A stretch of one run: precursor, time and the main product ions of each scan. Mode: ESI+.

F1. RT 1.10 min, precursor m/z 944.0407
very strong [> 70 %]: 480.2119
strong [30–70 %]: 463.3521, 651.5501, 763.6923, 764.5891, 766.5552, 812.8288, 820.6501
medium [10–30 %]: 720.9160

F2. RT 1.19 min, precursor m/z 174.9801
very strong [> 70 %]: 138.9490
strong [30–70 %]: 73.9308, 96.9393, 98.9623, 114.9493, 118.9219, 120.9490, 134.9383, 136.9368, 139.9531, 150.9525, 154.9525, 155.0690, 156.9647, 158.9697, 163.9697, 169.9983
medium [10–30 %]: 122.9143

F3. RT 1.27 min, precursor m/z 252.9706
very strong [> 70 %]: 216.9388
strong [30–70 %]: 234.9494
medium [10–30 %]: 108.0587, 137.0931, 142.0166, 155.9206, 158.9273, 159.0277, 163.0233, 195.9359, 198.9280, 213.9279, 217.9230, 218.1905, 235.1423, 235.9401, 236.9404, 251.1266

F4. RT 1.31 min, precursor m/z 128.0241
very strong [> 70 %]: 116.9297
strong [30–70 %]: 70.1605

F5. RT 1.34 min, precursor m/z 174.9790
very strong [> 70 %]: 138.9504
strong [30–70 %]: 115.0498, 124.9709, 142.9812, 156.9620, 157.9593
medium [10–30 %]: 103.0511, 106.9960, 116.9298, 116.9723, 122.9433, 131.9317, 131.9981, 133.9305, 140.1089, 148.0762, 158.9725, 170.9654

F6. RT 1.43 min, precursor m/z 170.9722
very strong [> 70 %]: 134.9401
strong [30–70 %]: 115.9695, 116.9350, 136.9462, 152.9521
medium [10–30 %]: 138.9472

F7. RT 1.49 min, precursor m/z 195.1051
very strong [> 70 %]: 138.9491
strong [30–70 %]: 117.9259, 129.9568, 152.9545, 154.9054, 156.9583, 174.9734
medium [10–30 %]: 113.9378, 117.8503, 120.9100, 120.9363, 120.9527, 128.9626, 136.9367, 175.0068, 176.9739

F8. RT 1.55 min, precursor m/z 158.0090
very strong [> 70 %]: 106.9626
strong [30–70 %]: 97.9570, 111.0164, 115.9651, 133.9716, 134.9400, 152.9556
medium [10–30 %]: 121.0261, 142.9809
weak [≤ 10 %]: 88.9659

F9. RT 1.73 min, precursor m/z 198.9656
very strong [> 70 %]: 138.9520, 174.9723
strong [30–70 %]: 96.9375, 120.9541, 151.0262, 156.9603
medium [10–30 %]: 70.0722, 108.0028, 116.9771, 134.9384, 139.9463, 140.9558, 156.8415, 158.9593, 166.9552, 168.9233, 171.9400, 176.9769

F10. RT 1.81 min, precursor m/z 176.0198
very strong [> 70 %]: 138.9491
strong [30–70 %]: 73.8999, 118.0598, 119.0545, 120.9361, 122.0968, 122.9487, 132.9482, 134.9454, 156.9586, 159.9722
medium [10–30 %]: 100.9920, 116.9271, 117.0714, 120.9583, 140.9504, 141.9425, 158.9618

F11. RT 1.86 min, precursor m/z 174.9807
very strong [> 70 %]: 120.9494, 156.9603
strong [30–70 %]: 107.0531, 110.0036, 116.9736, 124.9794, 131.1255, 133.9347, 134.9409, 138.9475, 138.9775, 139.9295, 142.9856, 150.9671, 151.9420, 157.9598, 158.9683, 169.1143

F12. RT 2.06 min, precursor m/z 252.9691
very strong [> 70 %]: 198.9271, 216.9347
strong [30–70 %]: 113.9655, 134.9411, 140.9793, 146.9663, 150.9575, 156.9709, 165.9022, 167.9157, 175.0017, 178.0640, 182.0971, 199.9190, 200.9488, 221.9163, 234.9473, 236.9339

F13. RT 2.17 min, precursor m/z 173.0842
very strong [> 70 %]: 138.9518, 156.9621
strong [30–70 %]: 97.9571, 110.0101, 115.0497, 116.9318, 120.9627, 127.0217, 129.0215, 134.9458, 166.9499, 170.9573
medium [10–30 %]: 61.9233, 90.0903, 118.9311, 120.9474, 138.9801, 157.9625

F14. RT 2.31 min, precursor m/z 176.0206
very strong [> 70 %]: 116.9758, 156.9602
strong [30–70 %]: 106.9937, 115.9632, 117.9802, 120.9496, 122.9499, 124.9709, 129.0352, 131.0826, 134.9377, 134.9806, 138.9498, 139.9487, 140.9654, 143.9802, 150.9577, 157.9652

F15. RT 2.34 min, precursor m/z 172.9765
very strong [> 70 %]: 134.9444, 138.9555, 156.9626
strong [30–70 %]: 92.9022, 111.0081, 111.0270, 116.9317, 116.9769, 125.9673, 125.9874, 127.9430, 129.9795, 135.9464, 143.9799, 152.9522, 163.9596
medium [10–30 %]: 120.9561, 136.9764

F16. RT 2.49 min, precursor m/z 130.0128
very strong [> 70 %]: 116.9286
medium [10–30 %]: 102.4175

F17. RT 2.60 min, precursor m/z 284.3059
very strong [> 70 %]: 198.9284
strong [30–70 %]: 111.0837, 168.9259, 195.9108, 204.8929, 220.8860, 231.9424, 234.9348, 244.9015, 248.9455, 250.9657
medium [10–30 %]: 150.9650, 159.0829, 170.8794, 200.9435, 208.8665, 210.9081, 230.0276

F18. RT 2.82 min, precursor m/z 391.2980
very strong [> 70 %]: 149.0215
strong [30–70 %]: 153.0903, 168.9803, 234.9075, 253.9290, 286.9297, 302.8698, 308.1857, 314.8463, 345.2595, 354.8860, 372.8853
medium [10–30 %]: 150.0226, 294.9142, 308.2521, 331.9977, 344.2026, 389.3439

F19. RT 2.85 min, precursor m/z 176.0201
very strong [> 70 %]: 106.9871, 138.9504, 156.9652
strong [30–70 %]: 96.8960, 107.0098, 116.9788, 128.9556, 134.9424, 139.9506, 150.9533, 155.9822, 157.9597, 158.9708
medium [10–30 %]: 120.9481, 153.0011

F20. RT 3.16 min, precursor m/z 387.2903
very strong [> 70 %]: 205.1294
strong [30–70 %]: 98.0734, 257.8673, 298.9129, 368.8526
medium [10–30 %]: 178.1141, 198.9283, 223.0892, 232.9194, 233.8986, 242.1061, 243.0857, 261.8813, 274.8577, 287.3510, 343.2355, 346.8477, 362.8072

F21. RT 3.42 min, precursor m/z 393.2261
very strong [> 70 %]: 149.0226, 164.9139, 183.0705, 196.8866, 218.0459, 222.0139, 242.9455, 274.8340, 290.9040, 302.2180, 306.3810, 340.8788, 358.1959
strong [30–70 %]: 278.1701, 288.8504, 288.9552, 320.8564, 391.1947

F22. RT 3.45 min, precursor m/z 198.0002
very strong [> 70 %]: 138.9574, 156.9595
strong [30–70 %]: 106.9956, 113.9400, 116.9683, 117.9260, 120.9516, 124.0025, 134.9411, 135.9464, 136.9694, 154.1039, 155.9899, 162.9747, 174.9676, 175.9614, 176.9837, 183.1838

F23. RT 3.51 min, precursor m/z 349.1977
very strong [> 70 %]: 80.0705, 166.9780, 167.1864, 205.1319, 223.0888, 272.8742, 286.9322, 295.1835, 298.3551, 330.3921
strong [30–70 %]: 78.9294, 122.1057, 203.0561, 218.1753, 226.0117, 231.0606, 253.9537, 254.9156

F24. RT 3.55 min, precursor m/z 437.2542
very strong [> 70 %]: 141.9925, 163.0661, 261.1181, 314.8384, 324.8622, 331.2140, 340.9930, 354.8551, 378.8616, 380.9138, 390.3412, 399.8001
strong [30–70 %]: 152.1138, 195.0784, 223.0265, 285.1079, 381.8467, 409.0221

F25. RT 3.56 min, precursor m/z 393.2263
very strong [> 70 %]: 149.0558, 200.8864, 207.0883, 224.8908, 233.0555, 273.8481, 300.8837, 327.9831, 332.8674, 333.8959, 391.1394
strong [30–70 %]: 149.0290, 168.0082, 182.9600, 212.9153, 317.1910, 358.0827, 361.1589

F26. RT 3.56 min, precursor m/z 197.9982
very strong [> 70 %]: 138.9491, 156.9640
strong [30–70 %]: 84.9349, 106.9923, 117.9474, 121.0982, 128.9376, 152.9593, 171.0637, 174.9728, 195.0198
medium [10–30 %]: 116.9315, 120.9584, 131.1027, 136.9203, 140.9548, 150.9548, 162.9109

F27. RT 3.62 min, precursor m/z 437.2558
very strong [> 70 %]: 174.9911, 178.1171, 188.1113, 253.1109, 342.8813, 361.8673, 390.3179, 400.8518, 435.1782
strong [30–70 %]: 225.1032, 273.9639, 303.3440, 304.3085, 321.8809, 335.1452, 385.3555, 410.8399, 435.2155

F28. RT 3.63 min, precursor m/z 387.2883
very strong [> 70 %]: 205.1291
medium [10–30 %]: 133.0817, 149.9858, 164.9218, 178.1228, 179.1194, 206.1296, 223.1366, 237.1178, 259.9200, 275.1479, 292.8767, 317.0215, 328.8891, 333.3839, 344.8597, 382.9135, 385.1640

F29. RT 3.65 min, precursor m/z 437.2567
very strong [> 70 %]: 241.0607, 275.1154, 313.3365, 335.9151, 343.8704, 353.3953, 360.8502, 361.2889, 361.8263, 362.8227, 367.3827, 371.8560, 430.7682, 435.2163
strong [30–70 %]: 349.1092, 389.3126, 429.8722, 435.2911

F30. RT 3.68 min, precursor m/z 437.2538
very strong [> 70 %]: 142.0878, 282.9082, 297.2672, 297.7993, 297.8990, 308.8640, 333.8281, 349.3844, 388.8454, 403.3750, 403.8669
strong [30–70 %]: 127.0331, 176.0621, 240.0944, 243.0891, 276.7984, 285.0986, 325.1824

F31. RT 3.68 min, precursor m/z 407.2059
very strong [> 70 %]: 149.1025, 187.0540
strong [30–70 %]: 113.0560, 205.1211, 213.0643, 218.1142, 219.0294, 225.1067, 275.1114, 308.9795, 349.1873, 352.0832, 359.2489, 359.9585, 361.3797, 363.1625, 363.2361, 405.1839

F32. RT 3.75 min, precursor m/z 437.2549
very strong [> 70 %]: 135.0059, 204.8813, 278.9645, 339.1581, 391.1638, 435.2489
strong [30–70 %]: 133.1001, 255.1162, 295.8751, 300.2391, 302.8486, 341.8723, 350.0464, 362.1703, 362.8601, 367.9584, 379.8738, 395.2171

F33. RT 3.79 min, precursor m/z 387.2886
very strong [> 70 %]: 205.1286
medium [10–30 %]: 178.1188, 206.1321
weak [≤ 10 %]: 58.0499, 131.0871, 132.1238, 164.9654, 176.1068, 178.1678, 201.0421, 207.0983, 224.9810, 298.9198, 318.8850, 327.8975, 338.8798, 343.2429, 352.8526

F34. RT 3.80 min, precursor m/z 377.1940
very strong [> 70 %]: 143.8798, 194.1069, 197.0770, 258.0943, 290.9012, 331.1606, 367.1344, 375.1946
strong [30–70 %]: 116.0682, 159.1180, 205.1294, 292.0532, 308.9022, 310.1734, 314.0060, 319.1730, 333.2498, 375.2447

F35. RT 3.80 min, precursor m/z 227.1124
very strong [> 70 %]: 184.9702
strong [30–70 %]: 101.9568, 116.9684, 126.9702, 129.9479, 134.9412, 138.9595, 151.0334, 156.9726, 161.0621, 166.9529, 167.9107, 174.0736, 181.1236, 187.0565, 196.0780, 207.0524, 211.0583

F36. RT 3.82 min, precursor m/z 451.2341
very strong [> 70 %]: 120.0755, 135.0799, 166.0792, 173.1215, 232.0877, 240.0878, 259.1055, 279.0243, 306.8484, 319.3790, 352.0713, 358.8409, 358.8974, 370.9193, 392.1979, 393.2069, 449.2315
strong [30–70 %]: 109.1017

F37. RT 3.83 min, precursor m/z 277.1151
very strong [> 70 %]: 198.9323, 216.9433
strong [30–70 %]: 123.1175, 124.0202, 138.9683, 160.9863, 163.9647, 185.1123, 187.9203, 199.9372, 211.9439, 232.8737, 234.9481, 247.9726
medium [10–30 %]: 115.9609, 116.9274, 197.0461, 258.9005

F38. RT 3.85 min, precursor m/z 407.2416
very strong [> 70 %]: 227.0881
strong [30–70 %]: 225.0970, 229.0651, 239.0801, 253.8554, 273.1999, 273.8978, 281.9808, 285.0708, 292.9649, 312.8989, 317.9219, 321.9199, 323.2390, 325.1778, 375.1553, 405.1652, 405.1923

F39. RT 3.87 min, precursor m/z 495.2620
very strong [> 70 %]: 133.9761, 143.0641, 153.0800, 182.2069, 223.1243, 234.0776, 363.3448, 372.8225, 380.8124, 382.8543, 384.4176, 390.9348, 396.8681, 408.1808, 465.2596, 486.8196, 493.2259
strong [30–70 %]: 214.0146

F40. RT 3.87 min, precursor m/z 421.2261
very strong [> 70 %]: 297.8979
strong [30–70 %]: 136.0692, 138.1340, 149.0266, 239.0830, 251.1163, 259.1179, 261.0663, 293.0363, 300.8561, 313.0818, 328.1887, 362.2075, 363.2023, 373.8685, 405.2089, 418.3773, 419.2194

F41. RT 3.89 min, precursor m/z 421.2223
very strong [> 70 %]: 211.0870, 217.1007, 263.8818, 282.1114, 317.2517, 327.8791, 331.0004, 357.2175, 365.8080, 370.0534, 389.3549
strong [30–70 %]: 187.1951, 198.9954, 200.9149, 245.1129, 295.9673, 299.9699, 361.2351

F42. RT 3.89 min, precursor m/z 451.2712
very strong [> 70 %]: 449.1999
strong [30–70 %]: 233.0741, 238.9633, 267.0989, 285.1147, 334.0237, 370.2717
medium [10–30 %]: 133.9763, 199.1077, 205.1307, 221.1016, 231.0971, 258.1003, 272.9139, 331.1651, 349.1827, 350.8994, 419.1680

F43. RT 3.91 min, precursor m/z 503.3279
very strong [> 70 %]: 133.0851
strong [30–70 %]: 89.0581, 239.0869, 365.1200, 380.8564, 389.8978, 391.8654, 402.9273
medium [10–30 %]: 245.0885, 306.8629, 326.1521, 329.1243, 349.1797, 363.8128, 370.8241, 379.1260, 428.8122, 470.2029

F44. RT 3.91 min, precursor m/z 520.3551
very strong [> 70 %]: 133.0861
medium [10–30 %]: 45.0621, 102.0533, 117.0503, 120.0779, 131.0735, 134.0895, 178.1174, 205.1339, 265.1545, 279.1511, 291.1663, 310.8891, 336.9080, 413.2647, 451.2521, 469.5298, 518.3965

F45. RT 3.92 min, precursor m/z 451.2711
very strong [> 70 %]: 449.1940
strong [30–70 %]: 211.1047, 230.0820, 237.9127, 269.1984, 291.8629, 304.7154, 304.9273, 317.1177, 341.2401, 363.8470, 376.8545, 383.2686, 414.8483, 449.2388
medium [10–30 %]: 347.7901, 413.3335, 413.8798

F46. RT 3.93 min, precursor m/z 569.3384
very strong [> 70 %]: 301.8452, 407.4063, 431.8841, 434.3777, 435.7810, 439.8165, 452.7542, 505.0289, 506.2686, 566.2615, 567.2773, 567.3118
strong [30–70 %]: 105.0672, 145.0593, 265.0540, 438.9737, 459.7307, 518.8043

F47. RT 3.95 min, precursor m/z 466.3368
very strong [> 70 %]: 412.2841
strong [30–70 %]: 156.9662, 194.9843, 209.1298, 227.1904, 228.1478, 256.1826, 319.2372, 321.3887, 323.2218, 337.2642, 349.0421, 366.2732, 373.8966, 376.0010, 387.7430, 396.8415, 405.0995

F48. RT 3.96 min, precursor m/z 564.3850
very strong [> 70 %]: 133.0846
strong [30–70 %]: 177.1123, 307.0886
medium [10–30 %]: 75.9276, 117.0823, 123.1129, 175.0909, 178.1195, 219.9161, 243.8771, 257.0843, 368.8288, 400.9428, 447.8493, 461.8229, 505.7075, 545.2166, 549.3281

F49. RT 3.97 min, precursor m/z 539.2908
very strong [> 70 %]: 177.9947, 303.1413, 343.9209, 355.1848, 380.0710, 393.8564, 408.3377, 458.9701, 531.6982, 537.2816, 537.3414
strong [30–70 %]: 153.0086, 251.0817, 368.3243, 378.2804, 423.0109, 515.2094, 537.2646

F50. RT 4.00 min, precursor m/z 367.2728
very strong [> 70 %]: 185.1119
strong [30–70 %]: 186.1194
medium [10–30 %]: 107.1416, 121.9385, 127.0461, 156.1355, 164.9189, 173.9917, 182.8765, 183.1472, 198.0976, 205.1320, 206.1249, 259.1178, 260.9344, 297.9699, 332.1850
weak [≤ 10 %]: 157.1352

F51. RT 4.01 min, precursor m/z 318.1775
very strong [> 70 %]: 205.1309
medium [10–30 %]: 178.1147, 277.6956, 296.8683, 302.9105, 315.6582
weak [≤ 10 %]: 131.0846, 189.0541, 189.1389, 198.8886, 206.1316, 226.8983, 237.1145, 243.1132, 245.0598, 256.1852, 259.1245, 284.9431

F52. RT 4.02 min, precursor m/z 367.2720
very strong [> 70 %]: 183.1471, 185.1103, 205.1258
strong [30–70 %]: 156.1328, 206.1365
medium [10–30 %]: 65.0953, 144.9607, 157.1329, 157.8223, 163.0661, 178.9014, 184.1574, 186.1165, 222.9194, 264.8946, 279.1536, 309.1185, 349.1676

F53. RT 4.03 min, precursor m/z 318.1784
very strong [> 70 %]: 205.1289
strong [30–70 %]: 178.1180, 223.1398
medium [10–30 %]: 76.0023, 136.0672, 184.1118, 186.1266, 193.9766, 194.0625, 206.1284, 212.9333, 221.1403, 250.9277, 252.9243, 258.8943, 276.8974, 299.8910, 311.2258

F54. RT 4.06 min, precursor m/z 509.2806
very strong [> 70 %]: 507.2638, 507.2883
strong [30–70 %]: 135.0478, 178.1149, 199.1195, 214.9191, 275.0528, 289.0984, 324.1604, 325.1825, 326.1631, 329.2076, 356.8499, 363.3501, 378.2238, 423.3073, 500.6108, 507.3505

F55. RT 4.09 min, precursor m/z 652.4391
very strong [> 70 %]: 131.0643, 133.0831, 134.0894, 135.0476, 175.0938, 265.1705, 266.1632, 316.0833, 365.1273, 568.2285, 623.2162
strong [30–70 %]: 147.0605, 177.0987, 487.2601, 535.0505, 543.9498, 594.7300, 635.4142

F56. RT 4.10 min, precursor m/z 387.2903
very strong [> 70 %]: 205.1296
medium [10–30 %]: 178.1187, 206.1322
weak [≤ 10 %]: 179.1211

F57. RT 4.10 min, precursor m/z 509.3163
very strong [> 70 %]: 507.2767
strong [30–70 %]: 166.0868, 205.1334, 226.0627, 272.1417, 325.1923, 327.1478, 331.1887, 349.9121, 358.9387, 359.9689, 377.1783, 420.8322, 447.8540, 470.8322, 482.0889, 507.1638, 507.3476

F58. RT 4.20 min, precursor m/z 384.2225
very strong [> 70 %]: 205.1302
medium [10–30 %]: 156.1382, 178.1179, 183.1483
weak [≤ 10 %]: 124.0806, 134.0896, 146.0927, 177.1105, 189.1587, 203.1150, 204.1156, 223.1413, 267.0833, 287.8509, 304.1043, 333.3628, 351.8779, 382.0967

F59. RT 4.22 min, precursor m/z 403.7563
very strong [> 70 %]: 133.0849, 144.0733, 166.0898, 293.1294
strong [30–70 %]: 102.0634, 134.0904, 168.1121, 177.1194, 191.0605, 201.0819, 221.1079, 278.0748, 299.3195, 320.3444, 332.9814, 359.8792, 382.9259, 396.2037

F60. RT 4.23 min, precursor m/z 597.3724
very strong [> 70 %]: 206.1429, 360.1512, 366.1440, 370.9163, 393.2103, 394.1305, 419.8743, 436.2510, 446.0668, 505.2798, 506.9231, 516.2600, 518.7322, 571.2842, 594.3524, 595.3281
strong [30–70 %]: 448.8751, 538.8516

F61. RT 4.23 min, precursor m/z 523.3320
very strong [> 70 %]: 395.4593, 407.6758, 521.7921
strong [30–70 %]: 153.0510, 190.9698, 206.9811, 231.0281, 268.9929, 325.2399, 365.3332, 398.9381, 410.8690, 418.7250, 425.8828, 464.7765, 478.3087, 521.2810, 521.3306

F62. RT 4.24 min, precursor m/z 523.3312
very strong [> 70 %]: 95.0323, 121.0898, 204.1102, 206.1313, 294.8662, 341.2032, 341.8653, 355.3434, 368.9789, 399.8049, 415.8013, 417.0401, 435.4237, 435.8308, 446.3312, 521.2899
strong [30–70 %]: 448.8241, 521.2529

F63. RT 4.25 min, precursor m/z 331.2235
very strong [> 70 %]: 131.0826, 184.9122, 193.0021, 194.8870, 237.0537, 237.9064, 259.8978, 276.9770, 297.1469, 317.0998, 329.1856
strong [30–70 %]: 107.0843, 185.1261, 198.9256, 219.0174, 220.1411, 245.0728, 294.9551

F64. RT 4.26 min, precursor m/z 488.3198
very strong [> 70 %]: 166.0871, 413.2678, 430.8479
strong [30–70 %]: 111.1173, 118.0472, 133.0818, 162.9013, 305.1740, 309.1367, 331.1385, 350.8814, 366.7914, 368.8833, 383.3775, 419.8658, 435.2078, 443.1915, 446.6929

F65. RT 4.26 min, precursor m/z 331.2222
very strong [> 70 %]: 174.9836, 182.0840, 196.1088, 247.9731, 260.9097, 280.8998, 309.9178, 329.1901
strong [30–70 %]: 136.9231, 152.0603, 164.9809, 170.9524, 225.1724, 226.1620, 235.0540, 245.0574, 250.9091, 310.8822

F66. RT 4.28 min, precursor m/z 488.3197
very strong [> 70 %]: 133.0865, 147.0969, 170.0921, 233.0807, 242.1652, 262.8713, 293.1328, 294.0604, 323.0539, 337.1273, 339.1843, 368.8759, 392.8321, 392.9458, 410.8391, 422.1899, 450.2381, 470.3071

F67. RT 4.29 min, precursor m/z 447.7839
very strong [> 70 %]: 133.0899, 166.0901
strong [30–70 %]: 124.0782, 144.0750, 152.9994, 239.1456, 265.1224, 298.1225, 330.0027, 351.9005, 359.0077, 372.8318, 382.9417, 390.4565, 396.3307, 412.8444, 414.3543, 428.3965

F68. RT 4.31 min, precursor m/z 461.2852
very strong [> 70 %]: 133.0858, 144.0764
strong [30–70 %]: 121.9061, 134.0827
medium [10–30 %]: 112.0847, 155.0967, 166.0897, 177.1094, 205.1525, 210.1127, 220.9247, 255.1358, 279.1998, 349.0387, 361.9098, 377.2142, 391.1961, 458.2345

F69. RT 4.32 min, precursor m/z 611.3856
very strong [> 70 %]: 101.0465, 206.1315, 283.1360, 370.8704, 455.9238, 480.3176, 490.3148, 549.2043, 609.2631, 609.3334
strong [30–70 %]: 127.0287, 360.2456, 365.1278, 381.2452, 416.8780, 479.2538, 494.3026, 609.3032

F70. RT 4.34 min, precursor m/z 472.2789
very strong [> 70 %]: 102.0663, 111.0763, 133.0837, 177.1099, 219.1294, 371.8596, 392.1726, 450.8292, 468.8054
strong [30–70 %]: 135.0500, 188.1044, 205.1323, 222.1399, 289.0947, 351.0268, 366.9324, 412.8923, 451.8018

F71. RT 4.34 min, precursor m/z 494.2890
very strong [> 70 %]: 491.7596
strong [30–70 %]: 116.0447, 144.0757, 166.0928, 195.1399, 210.1143, 221.1256, 221.1523, 297.9846, 303.2265, 315.1640, 333.0173, 335.2257, 352.9724, 428.3752, 460.4821, 491.2703, 492.2539

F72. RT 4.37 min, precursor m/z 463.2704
very strong [> 70 %]: 337.2481, 412.2805
strong [30–70 %]: 119.0832, 159.1123, 209.1327, 213.1635, 227.1428, 319.2357, 413.2906
medium [10–30 %]: 175.1414, 197.1293, 211.1463, 229.1598, 233.0684, 237.1610, 241.1918, 338.2611, 461.2539

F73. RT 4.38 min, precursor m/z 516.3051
very strong [> 70 %]: 133.0839, 177.1093, 181.0540, 188.1006, 210.1110, 429.3809, 455.3964, 497.4813
strong [30–70 %]: 144.0770, 166.0871, 195.1010, 226.0780, 232.1364, 335.1418, 349.1349, 355.1445, 360.8952, 460.8451

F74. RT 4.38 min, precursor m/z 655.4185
very strong [> 70 %]: 653.3723
strong [30–70 %]: 162.0260, 177.0961, 263.1293, 356.1241, 388.2016, 391.2744, 412.1888, 413.2766, 437.8067, 440.8396, 442.9609, 447.9684, 488.2888, 498.5682, 610.4528, 653.2977
medium [10–30 %]: 547.2369

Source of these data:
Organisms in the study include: Acropora, Porites
MS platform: maXis
This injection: material: coral or algae tissue disc; method: maXis qTOF positive mode; extract: 70% methanol; transect sample: E; setting: Vostok island
Dataset: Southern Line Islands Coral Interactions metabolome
